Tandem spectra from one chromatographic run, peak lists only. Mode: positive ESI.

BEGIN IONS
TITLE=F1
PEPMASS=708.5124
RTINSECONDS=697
184.071 11
383.141 10
439.204 28
440.209 9
495.268 41
496.270 10
551.327 24
552.331 7
607.391 28
608.397 15
663.453 56
664.457 35
705.559 6
708.513 100
END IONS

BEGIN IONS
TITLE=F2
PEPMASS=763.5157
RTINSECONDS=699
101.071 83
124.999 8
184.073 100
760.588 63
761.421 4
761.593 29
END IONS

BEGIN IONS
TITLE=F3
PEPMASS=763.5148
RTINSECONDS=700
101.071 68
102.128 4
125.001 7
184.072 100
760.583 31
761.586 16
763.518 9
END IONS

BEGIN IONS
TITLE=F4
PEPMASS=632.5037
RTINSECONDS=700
125.000 6
137.135 6
174.126 6
174.991 6
215.183 5
282.106 7
366.202 5
495.444 11
574.473 6
616.462 16
616.542 5
617.467 6
629.459 5
632.502 100
END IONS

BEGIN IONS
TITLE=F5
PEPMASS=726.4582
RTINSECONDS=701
664.461 4
685.435 100
686.438 41
687.442 14
END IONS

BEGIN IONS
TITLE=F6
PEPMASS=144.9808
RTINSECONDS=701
86.096 9
104.044 17
117.979 5
121.966 100
123.961 8
131.962 18
144.980 62
END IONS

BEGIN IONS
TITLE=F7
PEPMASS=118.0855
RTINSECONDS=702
77.041 3
118.085 100
END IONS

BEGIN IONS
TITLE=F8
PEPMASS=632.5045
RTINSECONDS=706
99.080 8
151.072 8
202.118 18
275.194 11
306.144 7
349.184 8
351.173 15
366.200 8
495.442 27
616.469 25
617.464 8
618.495 7
629.446 12
632.502 100
END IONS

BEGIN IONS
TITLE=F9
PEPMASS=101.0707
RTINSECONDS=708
88.999 11
101.070 100
END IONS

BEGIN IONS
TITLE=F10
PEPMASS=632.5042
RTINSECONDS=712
151.075 5
173.078 8
202.123 7
307.152 5
337.164 5
349.192 5
355.075 5
616.462 12
617.476 6
629.435 10
629.475 9
630.406 5
630.472 7
632.504 100
END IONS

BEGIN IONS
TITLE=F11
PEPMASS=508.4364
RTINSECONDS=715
127.074 8
139.072 10
417.369 5
445.365 11
463.378 100
464.380 25
465.383 5
508.437 10
END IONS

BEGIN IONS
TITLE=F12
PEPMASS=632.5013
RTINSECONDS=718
151.074 15
202.121 22
337.161 7
350.184 9
366.207 11
415.358 8
495.440 48
496.444 10
541.462 8
616.469 33
617.480 9
629.447 17
630.494 12
632.503 100
END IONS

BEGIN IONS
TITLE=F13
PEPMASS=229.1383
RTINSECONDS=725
86.063 9
142.987 14
147.097 11
147.950 14
181.980 13
184.895 17
187.003 8
193.160 12
197.170 6
204.026 9
229.140 100
END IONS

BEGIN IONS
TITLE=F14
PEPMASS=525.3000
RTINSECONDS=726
126.097 5
216.023 6
233.057 8
257.011 4
259.208 5
424.403 5
449.272 5
468.223 6
469.237 12
473.314 5
504.390 6
506.755 7
523.380 11
525.307 100
END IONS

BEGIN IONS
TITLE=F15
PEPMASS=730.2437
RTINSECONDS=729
123.117 18
153.157 15
173.118 11
184.072 44
291.100 10
476.802 11
686.426 12
727.133 12
727.475 71
727.622 14
727.909 15
727.983 100
728.471 52
730.245 37
END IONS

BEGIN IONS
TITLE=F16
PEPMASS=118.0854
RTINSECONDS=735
104.939 6
118.086 100
END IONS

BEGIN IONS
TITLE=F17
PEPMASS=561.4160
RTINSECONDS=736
95.085 7
145.028 7
149.055 11
155.084 8
177.054 100
178.059 10
265.210 6
543.456 7
545.498 12
558.399 6
558.457 5
559.376 12
559.414 8
559.471 48
END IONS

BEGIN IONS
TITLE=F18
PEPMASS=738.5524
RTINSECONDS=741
101.074 3
126.074 4
184.073 10
267.087 3
384.996 4
459.234 5
484.323 4
624.463 4
735.461 9
735.549 6
735.602 8
736.484 4
736.552 6
738.548 100
END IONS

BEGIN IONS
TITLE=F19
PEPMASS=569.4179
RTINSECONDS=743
176.144 3
193.112 3
205.196 3
234.161 4
262.152 11
263.166 7
284.293 3
327.269 3
531.442 3
566.414 4
566.468 4
567.333 3
567.403 16
569.417 100
END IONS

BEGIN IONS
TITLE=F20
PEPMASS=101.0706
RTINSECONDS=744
88.502 7
101.071 100
END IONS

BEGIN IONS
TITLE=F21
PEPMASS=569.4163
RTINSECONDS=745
101.070 3
137.057 3
191.094 3
251.195 3
282.282 2
291.156 4
300.293 2
549.679 3
566.430 5
566.478 2
566.859 2
567.364 5
567.414 7
569.416 100
END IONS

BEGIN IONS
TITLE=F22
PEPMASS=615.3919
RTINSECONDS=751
95.085 16
123.117 16
189.003 18
201.016 14
215.016 14
225.039 27
334.236 15
335.147 22
337.165 62
339.165 18
612.448 17
613.444 33
613.514 31
615.387 100
END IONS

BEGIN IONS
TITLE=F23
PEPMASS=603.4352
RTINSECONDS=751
109.099 14
267.133 22
277.214 12
279.228 27
324.200 17
325.205 15
505.427 11
521.436 12
561.472 11
585.486 14
587.501 45
600.450 17
601.487 38
603.430 100
END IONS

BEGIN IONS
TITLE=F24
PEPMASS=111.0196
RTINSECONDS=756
79.001 21
83.997 27
88.005 100
92.050 17
97.011 78
98.007 24
100.012 21
101.947 16
106.014 77
109.020 39
END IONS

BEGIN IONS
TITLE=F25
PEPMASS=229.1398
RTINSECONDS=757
118.072 8
134.963 8
163.968 7
181.955 11
184.890 5
186.980 9
229.140 100
END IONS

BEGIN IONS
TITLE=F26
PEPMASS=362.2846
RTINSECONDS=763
81.071 10
106.065 100
107.069 9
167.031 9
170.995 11
204.112 9
206.011 8
245.198 15
249.192 10
251.045 9
307.266 11
319.202 9
358.240 10
360.224 9
END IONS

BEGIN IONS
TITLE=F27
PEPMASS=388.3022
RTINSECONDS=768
89.917 8
106.063 100
156.993 9
170.019 9
183.049 10
190.998 8
191.062 11
217.154 8
235.057 11
257.150 9
268.117 8
343.020 13
344.163 15
346.722 12
END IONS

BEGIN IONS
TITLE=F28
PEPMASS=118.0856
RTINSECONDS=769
100.037 12
118.086 100
END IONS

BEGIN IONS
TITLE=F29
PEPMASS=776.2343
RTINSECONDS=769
223.063 41
225.044 42
266.998 26
285.009 46
299.061 40
355.068 100
356.072 29
359.028 45
371.101 87
372.100 23
373.097 23
445.121 59
446.120 39
503.110 25
END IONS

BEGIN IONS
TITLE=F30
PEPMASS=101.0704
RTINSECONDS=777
100.073 3
100.509 14
101.070 100
END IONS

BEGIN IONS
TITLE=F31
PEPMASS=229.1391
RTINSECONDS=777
118.968 7
119.973 12
139.082 7
142.987 8
148.092 12
148.980 8
158.963 8
163.966 11
184.881 6
186.978 16
189.109 12
200.113 9
213.111 7
229.137 100
END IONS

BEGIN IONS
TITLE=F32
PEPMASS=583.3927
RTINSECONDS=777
235.133 7
263.238 6
283.276 6
354.282 6
475.444 6
506.504 5
517.408 5
537.441 6
545.386 5
581.275 6
581.366 18
581.441 10
581.527 5
583.398 100
END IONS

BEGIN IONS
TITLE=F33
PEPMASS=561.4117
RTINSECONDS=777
145.026 17
177.053 100
178.056 8
545.494 5
559.384 9
559.457 12
END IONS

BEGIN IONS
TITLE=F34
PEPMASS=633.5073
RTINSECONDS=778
95.083 13
235.131 11
271.227 26
279.237 10
364.260 15
421.354 16
494.460 11
527.493 10
528.483 12
615.544 12
630.515 63
631.454 15
631.529 43
633.509 100
END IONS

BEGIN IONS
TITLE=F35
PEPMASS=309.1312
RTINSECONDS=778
80.947 11
264.161 17
264.841 12
265.253 7
279.748 6
290.078 9
292.282 14
307.182 12
309.129 100
END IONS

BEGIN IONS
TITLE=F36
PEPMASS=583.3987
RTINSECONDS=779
117.069 10
137.132 10
276.167 12
323.296 10
461.267 10
513.388 10
523.304 11
537.525 12
562.486 10
562.552 10
581.369 45
581.414 35
581.460 23
583.396 100
END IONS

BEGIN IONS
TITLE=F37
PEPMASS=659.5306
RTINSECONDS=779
299.261 4
320.254 4
396.227 5
523.471 17
567.469 3
613.496 4
627.440 4
638.520 4
655.522 3
656.417 4
656.472 10
656.557 16
657.533 38
659.524 100
END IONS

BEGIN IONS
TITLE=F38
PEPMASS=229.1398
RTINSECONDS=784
130.084 8
141.987 10
149.069 5
171.052 5
181.959 5
186.980 9
188.091 7
189.116 10
190.904 7
211.121 8
229.138 100
END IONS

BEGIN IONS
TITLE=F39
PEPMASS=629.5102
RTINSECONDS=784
115.087 4
611.505 16
626.484 10
626.520 8
626.550 9
627.439 18
627.494 93
629.511 100
END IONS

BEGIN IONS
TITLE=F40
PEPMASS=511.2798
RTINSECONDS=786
142.937 100
144.935 9
179.142 8
184.887 8
264.269 12
492.466 18
493.488 11
498.417 8
506.306 7
508.344 8
508.442 7
509.310 12
509.602 7
511.286 45
END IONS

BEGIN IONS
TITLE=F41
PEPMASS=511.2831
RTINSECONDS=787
142.936 100
150.988 5
250.248 5
313.179 5
350.141 5
449.206 5
485.812 5
511.284 30
END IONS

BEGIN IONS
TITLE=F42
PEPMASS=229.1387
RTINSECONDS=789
89.964 4
106.062 5
148.088 10
157.168 6
163.963 13
167.064 6
173.072 6
183.113 9
184.890 11
186.980 6
214.133 6
229.138 100
END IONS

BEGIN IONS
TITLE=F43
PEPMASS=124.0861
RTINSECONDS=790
97.033 1
124.086 100
END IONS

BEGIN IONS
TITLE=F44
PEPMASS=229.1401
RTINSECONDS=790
129.970 7
137.096 7
149.077 8
184.880 8
189.088 6
190.089 8
229.140 100
END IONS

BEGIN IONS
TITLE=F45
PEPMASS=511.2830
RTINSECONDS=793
87.045 4
142.938 100
160.945 7
193.051 5
197.072 5
205.156 6
207.173 9
305.238 6
423.254 7
443.002 5
471.330 11
491.441 6
495.363 5
511.284 31
END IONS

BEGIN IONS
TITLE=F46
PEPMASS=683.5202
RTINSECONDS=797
101.073 3
263.159 3
311.263 3
351.224 3
376.257 4
573.532 3
644.574 3
651.516 3
680.460 3
680.493 4
680.526 6
680.627 4
681.505 15
683.521 100
END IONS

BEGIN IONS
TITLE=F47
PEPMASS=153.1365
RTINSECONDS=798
110.071 7
153.136 100
END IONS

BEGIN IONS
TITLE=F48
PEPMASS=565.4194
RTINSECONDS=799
173.092 13
252.268 10
258.156 25
264.268 100
265.272 16
282.278 18
330.249 18
405.374 11
544.508 51
545.505 26
546.517 9
547.508 6
562.488 7
565.420 89
END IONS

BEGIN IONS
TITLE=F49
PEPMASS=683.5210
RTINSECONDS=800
348.253 6
381.231 5
397.240 5
423.272 4
556.317 5
643.405 6
644.398 4
648.477 5
679.569 5
680.485 24
680.556 8
681.502 16
681.806 4
683.516 100
END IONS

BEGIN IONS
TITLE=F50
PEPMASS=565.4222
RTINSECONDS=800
173.093 13
258.158 28
259.159 4
264.268 18
265.250 3
282.281 3
330.251 28
331.256 7
405.366 6
544.509 18
545.511 6
546.511 3
547.512 4
565.422 100
END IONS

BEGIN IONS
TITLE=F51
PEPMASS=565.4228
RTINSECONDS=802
173.093 8
191.104 2
258.157 19
259.164 4
264.267 5
282.277 2
330.251 17
331.253 4
405.368 5
544.499 5
545.506 3
547.504 2
563.461 2
565.422 100
END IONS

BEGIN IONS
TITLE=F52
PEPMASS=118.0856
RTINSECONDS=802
116.971 18
117.905 7
117.959 10
118.086 100
118.124 8
END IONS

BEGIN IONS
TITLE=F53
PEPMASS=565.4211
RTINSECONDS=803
173.092 12
191.104 5
243.136 2
258.158 17
259.160 4
264.268 5
265.263 3
282.276 2
310.309 2
330.250 18
331.254 3
544.507 4
562.326 2
565.423 100
END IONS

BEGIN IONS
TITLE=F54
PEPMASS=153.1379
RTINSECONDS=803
125.101 6
153.137 100
END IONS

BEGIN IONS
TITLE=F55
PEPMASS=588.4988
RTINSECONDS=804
142.938 7
147.116 7
276.171 8
353.327 8
433.395 6
511.285 11
543.441 12
571.505 11
573.531 13
574.515 7
585.482 100
586.418 10
586.488 52
588.503 79
END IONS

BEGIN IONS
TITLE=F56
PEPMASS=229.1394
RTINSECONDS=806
95.014 7
115.028 6
115.050 5
145.955 9
149.067 5
163.922 5
163.962 5
169.098 6
173.079 8
186.984 11
211.121 4
215.115 5
226.921 5
229.140 100
END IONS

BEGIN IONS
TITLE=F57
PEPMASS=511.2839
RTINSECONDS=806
109.101 5
142.938 100
160.944 8
177.102 5
252.760 6
254.248 14
256.264 11
282.280 6
303.013 5
509.277 4
509.337 5
511.280 45
END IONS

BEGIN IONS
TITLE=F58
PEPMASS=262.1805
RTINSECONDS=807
83.086 10
115.966 10
165.087 11
178.997 8
189.085 9
199.147 9
204.088 10
215.888 9
220.857 6
262.181 100
END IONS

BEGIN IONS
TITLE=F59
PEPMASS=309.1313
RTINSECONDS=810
81.068 12
90.975 10
95.124 18
137.138 18
138.136 12
207.124 12
219.013 17
227.126 9
261.217 9
274.079 12
307.202 12
307.264 22
309.130 100
END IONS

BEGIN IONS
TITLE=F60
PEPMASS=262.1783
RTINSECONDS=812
145.092 8
149.061 8
162.101 8
252.914 9
256.874 11
262.179 100
END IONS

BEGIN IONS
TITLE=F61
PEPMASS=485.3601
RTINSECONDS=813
133.027 10
134.023 3
148.939 3
153.126 3
158.967 3
171.121 3
302.183 3
378.110 5
397.305 3
480.727 4
482.998 3
483.106 2
483.361 3
485.357 100
END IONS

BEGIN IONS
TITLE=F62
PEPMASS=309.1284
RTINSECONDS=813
123.090 5
145.011 6
147.110 12
158.126 9
181.080 8
195.973 5
202.971 5
270.063 7
294.250 7
307.146 7
307.223 7
307.267 26
309.128 100
END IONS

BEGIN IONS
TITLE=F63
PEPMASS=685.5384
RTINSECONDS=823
254.282 4
264.265 7
282.255 3
300.279 3
445.377 4
615.529 3
631.467 3
648.632 7
664.629 5
666.645 6
683.523 18
683.611 4
683.666 3
685.541 100
END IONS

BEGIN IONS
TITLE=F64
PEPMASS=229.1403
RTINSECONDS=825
151.141 7
163.007 8
163.963 14
184.883 7
186.980 12
189.125 8
229.138 100
END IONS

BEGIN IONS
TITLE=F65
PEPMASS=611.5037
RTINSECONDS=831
95.084 4
123.044 4
137.102 4
164.922 4
330.260 6
370.230 7
370.440 5
471.369 5
527.478 5
608.478 8
609.412 9
609.484 63
609.569 8
611.502 100
END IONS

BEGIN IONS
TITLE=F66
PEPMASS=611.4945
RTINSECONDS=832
109.073 3
149.137 5
173.135 5
177.107 3
224.039 3
263.161 7
273.179 3
330.251 7
511.425 4
608.482 4
609.352 5
609.386 4
609.487 30
611.497 100
END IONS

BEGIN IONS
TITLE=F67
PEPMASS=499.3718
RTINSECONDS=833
133.022 29
151.076 2
203.144 2
261.225 2
264.274 2
266.257 3
335.811 2
359.213 2
409.987 2
425.368 2
433.378 2
453.250 2
494.356 2
499.371 100
END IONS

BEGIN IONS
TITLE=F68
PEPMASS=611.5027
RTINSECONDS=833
263.159 8
282.278 5
308.287 4
330.248 4
441.214 4
511.410 8
512.381 4
518.201 5
576.555 4
595.504 4
608.475 4
609.348 6
609.483 47
611.498 100
END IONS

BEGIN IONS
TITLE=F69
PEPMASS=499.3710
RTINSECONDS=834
133.024 43
134.025 3
165.131 2
328.223 2
373.216 2
411.321 7
412.325 4
439.206 2
496.428 3
496.473 2
499.371 100
END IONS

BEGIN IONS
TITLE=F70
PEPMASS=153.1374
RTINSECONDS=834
111.092 7
153.138 100
END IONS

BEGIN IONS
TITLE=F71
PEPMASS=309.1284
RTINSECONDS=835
95.084 9
96.086 11
109.106 9
121.097 5
131.064 9
147.114 10
179.132 7
192.135 8
268.294 5
298.144 11
299.160 5
307.000 7
307.267 7
309.129 100
END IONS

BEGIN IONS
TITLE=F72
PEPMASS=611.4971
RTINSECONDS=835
147.118 6
263.157 8
264.269 7
282.284 5
292.278 5
310.303 9
330.240 5
375.703 6
379.130 5
593.536 6
608.460 12
609.343 13
609.482 72
611.495 100
END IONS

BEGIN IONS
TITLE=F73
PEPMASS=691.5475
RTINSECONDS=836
255.131 8
267.116 8
307.238 5
362.840 5
482.680 5
631.452 8
632.463 9
657.500 8
688.431 6
688.544 30
689.419 8
689.493 6
689.558 31
691.548 100
END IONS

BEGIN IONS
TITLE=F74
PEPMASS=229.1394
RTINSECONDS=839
80.945 10
120.977 6
158.964 9
163.960 5
175.128 10
181.950 7
186.978 18
229.138 100
END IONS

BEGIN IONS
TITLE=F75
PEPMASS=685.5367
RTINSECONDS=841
164.920 2
176.145 2
226.088 2
257.252 2
282.287 2
288.741 2
317.207 2
485.401 2
631.455 2
672.561 2
682.535 6
683.506 8
683.555 5
685.534 100
END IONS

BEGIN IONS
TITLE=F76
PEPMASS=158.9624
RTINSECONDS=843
90.977 100
158.960 12
END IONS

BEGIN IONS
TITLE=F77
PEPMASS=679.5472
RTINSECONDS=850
307.259 5
364.284 4
537.489 4
538.490 4
615.547 4
642.440 5
676.495 4
676.583 7
677.398 8
677.440 7
677.507 4
677.545 5
677.610 8
679.544 100
END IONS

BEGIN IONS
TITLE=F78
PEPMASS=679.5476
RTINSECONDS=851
307.257 4
308.267 6
513.381 3
537.482 8
608.486 4
613.531 5
615.524 5
617.547 6
633.479 3
676.585 6
677.400 4
677.533 4
677.566 5
679.545 100
END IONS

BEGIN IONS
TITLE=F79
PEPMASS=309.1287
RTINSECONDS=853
156.073 7
184.888 5
194.049 11
198.110 14
234.115 22
237.188 8
251.082 13
251.114 13
252.232 9
269.305 11
270.100 9
293.017 8
309.124 100
END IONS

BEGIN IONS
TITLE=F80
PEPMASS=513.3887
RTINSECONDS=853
89.055 3
142.937 11
147.038 34
148.042 2
165.048 2
175.036 4
177.093 4
217.255 3
226.960 3
299.322 3
396.840 3
430.967 3
510.400 3
513.388 100
END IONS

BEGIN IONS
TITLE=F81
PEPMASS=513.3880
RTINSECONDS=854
142.938 4
147.038 21
180.076 2
195.122 2
213.043 2
226.945 2
251.091 1
353.124 2
401.254 1
411.319 3
412.332 2
469.437 1
511.573 2
513.388 100
END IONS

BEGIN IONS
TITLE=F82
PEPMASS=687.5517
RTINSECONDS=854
101.068 9
187.148 4
263.131 4
263.161 10
361.236 4
401.201 5
447.383 5
546.453 5
626.473 10
631.476 5
684.501 5
684.563 15
685.535 43
687.552 100
END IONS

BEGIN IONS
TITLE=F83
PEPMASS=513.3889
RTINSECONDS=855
123.042 2
133.085 3
142.936 7
144.931 2
147.039 34
216.003 2
216.112 2
256.260 2
293.265 3
316.733 2
411.313 3
413.384 1
511.310 3
513.389 100
END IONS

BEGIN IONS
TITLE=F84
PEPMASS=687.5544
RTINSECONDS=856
157.117 4
264.162 4
367.214 4
587.464 3
616.458 3
619.490 4
619.518 4
633.455 4
633.497 5
684.410 6
684.505 6
684.626 5
685.535 32
687.552 100
END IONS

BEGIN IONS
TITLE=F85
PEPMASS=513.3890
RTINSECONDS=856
80.948 6
123.039 6
142.937 6
147.039 55
169.089 7
195.109 8
226.955 7
257.258 7
277.065 6
381.227 9
489.790 6
499.715 9
511.264 8
513.392 100
END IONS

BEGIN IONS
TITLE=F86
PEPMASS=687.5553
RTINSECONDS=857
101.071 8
226.952 4
450.790 5
464.316 4
487.948 3
493.205 3
612.495 4
620.536 6
627.430 4
633.494 9
684.518 6
685.431 12
685.544 28
687.555 100
END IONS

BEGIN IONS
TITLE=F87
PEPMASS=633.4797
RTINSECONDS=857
204.091 2
267.134 3
307.262 3
324.202 6
545.482 3
592.477 2
616.833 3
630.465 3
630.514 8
631.303 3
631.404 5
631.464 6
631.523 20
633.481 100
END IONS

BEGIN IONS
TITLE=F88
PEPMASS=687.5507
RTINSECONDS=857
101.073 4
366.238 4
431.401 4
516.086 4
587.461 6
591.273 4
633.490 18
640.459 4
648.458 5
684.558 10
684.625 4
685.426 9
685.546 37
687.553 100
END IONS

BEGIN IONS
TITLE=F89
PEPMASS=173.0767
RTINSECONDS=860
130.064 16
173.076 100
END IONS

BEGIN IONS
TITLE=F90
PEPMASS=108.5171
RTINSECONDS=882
96.011 25
97.007 100
98.885 18
98.979 31
107.016 33
END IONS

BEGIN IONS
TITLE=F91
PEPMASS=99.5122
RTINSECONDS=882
79.000 10
84.944 5
87.004 6
88.004 42
89.003 15
91.010 5
93.003 5
96.008 5
97.010 100
98.007 19
END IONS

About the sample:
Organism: Mus musculus
MS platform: maXis
Preparation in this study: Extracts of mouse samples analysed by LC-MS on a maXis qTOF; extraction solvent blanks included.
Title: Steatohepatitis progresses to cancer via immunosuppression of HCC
